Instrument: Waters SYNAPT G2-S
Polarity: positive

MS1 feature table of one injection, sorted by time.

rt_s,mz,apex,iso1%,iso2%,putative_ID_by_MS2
524,509.2595,5.4e3,-,-,
524,133.1012,3.6e3,-,-,
524,319.2241,3.1e3,-,-,
524,293.2084,2.8e3,-,-,
527,303.2313,1.3e5,-,-,
527,343.2237,2.6e4,-,-,
527,285.2207,2.6e4,-,-,
527,267.2103,1.1e4,-,-,
527,175.1481,8.5e3,-,-,
527,159.1168,6.4e3,-,-,
527,724.4003,6.0e3,27,-,
527,708.4045,5.9e3,54,-,
527,119.0859,5.1e3,-,-,
527,201.1638,5.0e3,-,-,
527,762.4157,4.0e3,-,-,
527,780.4258,3.8e3,37,-,
527,173.1326,3.7e3,-,-,
527,321.2410,3.6e3,-,-,
532,365.1348,6.0e4,-,-,
532,766.4463,8.2e3,-,-,
532,846.5430,5.0e3,-,-,
532,690.3913,4.6e3,-,-,
532,706.3890,4.1e3,-,-,
532,764.4326,2.8e3,-,-,
536,496.3391,8.3e6,46,8,LPC 16:0; C24H50NO7P [M+H]+
536,518.3194,1.2e6,24,-,C24H50NNaO7P+
536,478.3275,4.5e5,23,4,
536,184.0732,3.9e5,5,-,
536,104.1072,1.6e5,-,-,
536,459.2465,1.1e5,-,-,
536,534.2931,9.9e4,-,-,
536,454.2908,5.8e4,-,-,
536,313.2730,2.9e4,-,-,
536,436.2806,2.3e4,-,-,
536,537.3045,1.9e4,-,-,
536,124.9999,1.5e4,-,-,
536,314.0294,1.1e4,-,-,
541,522.3530,2.2e6,26,-,LPC 18:1; C26H52NO7P [M+H]+
541,544.3349,2.5e5,27,-,
541,480.3067,2.2e5,-,-,LPE 18:1; C23H46NO7P [M+H]+
541,504.3426,4.5e4,27,-,
541,339.2888,3.1e4,-,-,
541,610.3673,2.4e4,-,-,
541,301.2156,1.3e4,-,-,
541,652.3789,1.3e4,-,-,
541,486.2650,9.6e3,-,-,
541,632.3515,6.5e3,-,-,
541,562.3100,4.9e3,-,-,
541,335.1242,4.8e3,-,-,
541,177.1636,2.8e3,-,-,
541,706.4259,2.6e3,-,-,
545,636.3841,6.5e4,37,-,
545,651.4027,3.6e4,-,-,
545,672.3808,3.6e4,-,-,
545,549.3722,2.4e4,-,-,
545,618.3739,1.6e4,-,-,
545,594.3381,1.3e4,-,-,
545,608.3536,1.2e4,-,-,
545,371.2757,8.4e3,-,-,
545,748.4351,4.6e3,-,-,
545,820.4544,4.5e3,57,-,
545,746.4219,3.4e3,-,-,
550,580.3583,3.7e5,28,-,
550,538.3112,8.7e4,25,-,
550,602.3399,8.3e4,-,-,
550,676.4146,3.4e4,-,-,
550,662.3988,3.3e4,-,-,
550,397.2933,2.8e4,-,-,
550,620.3515,1.9e4,-,-,
550,738.5014,1.9e4,30,-,
550,782.5224,1.1e4,-,-,
550,692.4101,8.2e3,-,-,
550,732.4394,4.7e3,-,-,
550,770.4156,3.4e3,-,-,
550,678.3932,3.3e3,-,-,
550,650.3623,3.3e3,-,-,
554,510.3529,5.1e5,-,-,
554,595.3777,9.0e4,27,-,
554,616.3552,8.3e4,31,-,
554,771.4835,2.7e4,-,-,
554,648.3835,2.3e4,-,-,
554,429.3166,1.7e4,-,-,
554,698.3965,1.3e4,-,-,
554,683.4301,1.2e4,-,-,
554,634.3679,1.1e4,-,-,
554,718.4243,1.0e4,-,-,
554,646.3663,8.3e3,-,-,
554,787.4568,7.5e3,70,-,
554,704.4086,7.1e3,-,-,
554,361.1656,2.8e3,-,-,
558,507.3264,6.3e4,-,-,
558,606.3729,5.4e4,33,-,
558,564.3266,4.0e4,34,-,
558,463.3007,3.5e4,-,-,
558,639.4042,3.2e4,-,-,
558,419.2742,2.1e4,-,-,
558,622.4036,1.6e4,-,-,
558,660.3818,8.9e3,42,-,
558,642.3717,8.3e3,-,-,
558,621.3933,7.5e3,-,-,
558,730.4247,4.0e3,-,-,
558,762.4512,4.0e3,-,-,
558,808.4782,3.6e3,-,-,
558,784.4323,3.2e3,-,-,
558,804.4615,2.7e3,-,-,
563,632.3886,3.5e4,35,-,
563,744.4391,1.7e4,-,-,
563,622.3682,1.5e4,39,-,
563,766.4218,1.1e4,-,-,
563,321.2389,7.4e3,-,-,
563,835.5977,5.4e3,-,-,
563,688.4123,4.5e3,-,-,
566,764.5190,1.9e5,43,-,PE 38:6; C43H74NO8P [M+H]+
566,716.4463,8.7e4,-,-,
566,790.5345,5.1e4,49,18,
566,623.5002,2.9e4,40,14,
566,687.4924,2.4e4,50,-,
566,646.4037,2.0e4,40,-,
566,604.3576,1.8e4,-,-,
566,703.4666,1.2e4,50,-,
566,668.3868,1.0e4,-,-,
566,563.3547,9.4e3,-,-,
566,649.5156,8.2e3,46,-,
566,744.5501,8.1e3,41,-,
566,475.3035,6.5e3,-,-,
566,497.3165,6.2e3,-,-,
566,541.3426,5.1e3,-,-,
566,665.5103,5.0e3,55,-,
566,768.5432,3.5e3,-,-,
566,682.5362,3.4e3,-,-,
566,431.2773,3.4e3,-,-,
566,794.4527,3.4e3,-,-,
571,524.3690,3.8e6,-,-,LPC 18:0; C26H54NO7P [M+H]+
571,547.3540,5.2e5,-,-,
571,658.4026,7.6e4,-,-,
571,506.3582,7.3e4,-,-,
571,682.4024,5.3e4,-,-,
571,813.6807,3.5e4,54,-,
571,104.1072,3.1e4,-,-,
571,660.4193,3.0e4,-,-,
571,787.6649,1.5e4,45,15,
571,670.4008,1.4e4,-,-,
571,839.5653,8.7e3,-,-,
571,453.2907,5.8e3,-,-,
571,743.4624,5.7e3,-,-,
571,802.4761,5.3e3,43,-,
571,757.5528,5.1e3,-,-,
571,799.6643,3.1e3,-,-,
571,816.5446,2.7e3,-,-,
575,782.5662,1.6e6,46,-,
575,482.3223,2.7e5,-,-,
575,820.5223,1.7e5,46,-,
575,809.5847,1.2e5,27,-,
575,464.3116,6.2e4,27,-,
575,429.3170,5.5e4,-,-,
575,550.3842,5.2e4,-,-,
575,341.3043,4.8e4,-,-,
575,385.2910,4.6e4,-,-,
575,341.2656,4.4e4,-,-,
575,297.2395,3.9e4,-,-,
575,473.3432,3.5e4,-,-,
575,828.5466,3.2e4,53,-,
575,664.4159,3.0e4,38,10,
575,263.2368,2.7e4,-,-,
575,786.5003,2.3e4,52,23,
575,707.4882,2.3e4,-,-,
575,751.5145,2.0e4,49,-,
575,815.6940,1.9e4,43,14,
575,834.5975,1.7e4,-,-,
575,663.4627,1.7e4,41,-,
575,795.5417,1.4e4,-,-,
575,746.5578,1.3e4,-,-,
575,702.5331,1.2e4,-,-,
575,812.5154,1.1e4,47,50,
575,767.4877,1.0e4,-,-,
575,723.4627,1.0e4,55,-,
575,778.5325,9.0e3,46,-,
575,658.5072,8.5e3,43,-,
575,679.4367,8.4e3,-,-,
575,840.5792,7.9e3,51,-,
575,833.5796,7.8e3,-,-,
575,689.5562,6.6e3,-,-,
575,761.4488,6.0e3,-,-,
575,801.6797,5.7e3,66,-,
575,784.4737,5.0e3,49,-,
575,531.2557,4.6e3,-,-,
575,836.4949,4.5e3,-,-,
575,730.5647,3.5e3,-,-,
575,685.5494,3.1e3,-,-,
575,702.3902,2.8e3,-,-,
575,547.2296,2.7e3,-,-,
575,175.1482,2.7e3,-,-,
575,279.0927,2.6e3,-,-,
580,804.5484,1.3e6,46,-,
580,672.4187,2.4e5,33,8,
580,650.4368,1.4e5,-,-,
580,630.3715,6.3e4,33,-,
580,443.3328,4.7e4,24,-,
580,820.5818,4.2e4,49,14,
580,487.3587,3.7e4,29,-,
